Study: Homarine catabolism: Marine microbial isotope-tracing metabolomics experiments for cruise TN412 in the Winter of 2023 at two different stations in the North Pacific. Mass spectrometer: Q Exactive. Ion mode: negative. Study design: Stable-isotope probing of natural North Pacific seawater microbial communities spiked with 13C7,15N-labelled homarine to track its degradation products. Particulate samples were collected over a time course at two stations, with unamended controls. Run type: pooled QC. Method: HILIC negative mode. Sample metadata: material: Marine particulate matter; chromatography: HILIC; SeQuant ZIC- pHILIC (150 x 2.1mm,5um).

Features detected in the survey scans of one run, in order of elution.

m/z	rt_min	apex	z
122.967	23.02	9.2e4	-
211.917	23.02	5.6e4	-
98.024	23.05	4.4e5	-
107.024	23.05	3.9e5	-
222.930	23.05	7.8e4	-
121.040	23.06	3.3e5	-
72.992	23.06	9.2e4	-
69.016	23.06	6.9e4	-
157.011	23.06	4.2e4	-
96.032	23.06	4.1e4	-
150.959	23.08	5.5e4	-
256.891	23.09	6.6e4	-
174.940	23.09	4.9e4	-
61.027	23.11	5.3e4	-
117.020	23.13	9.0e4	-
190.974	23.14	7.1e4	-
164.057	23.14	4.7e4	-
148.961	23.16	3.2e5	-
133.984	23.17	6.9e4	-
153.066	23.17	4.1e4	-
190.918	23.20	8.9e4	-
272.924	23.20	8.2e4	-
243.100	23.20	4.7e4	-
255.233	23.20	4.3e4	-
256.911	23.22	4.8e4	-
206.952	23.23	1.4e5	1
164.939	23.23	7.2e4	-
80.964	23.25	3.2e5	-
174.078	23.27	5.8e4	-
246.100	23.27	5.3e4	-
132.983	23.31	2.6e5	-
117.020	23.31	1.3e5	-
61.003	23.33	6.7e4	-
96.969	23.36	1.5e5	-
61.017	23.38	1.5e5	-
211.912	23.38	4.3e4	-
85.003	23.39	1.7e5	-
134.981	23.39	8.6e4	-
61.036	23.39	8.3e4	-
124.051	23.41	4.7e5	-
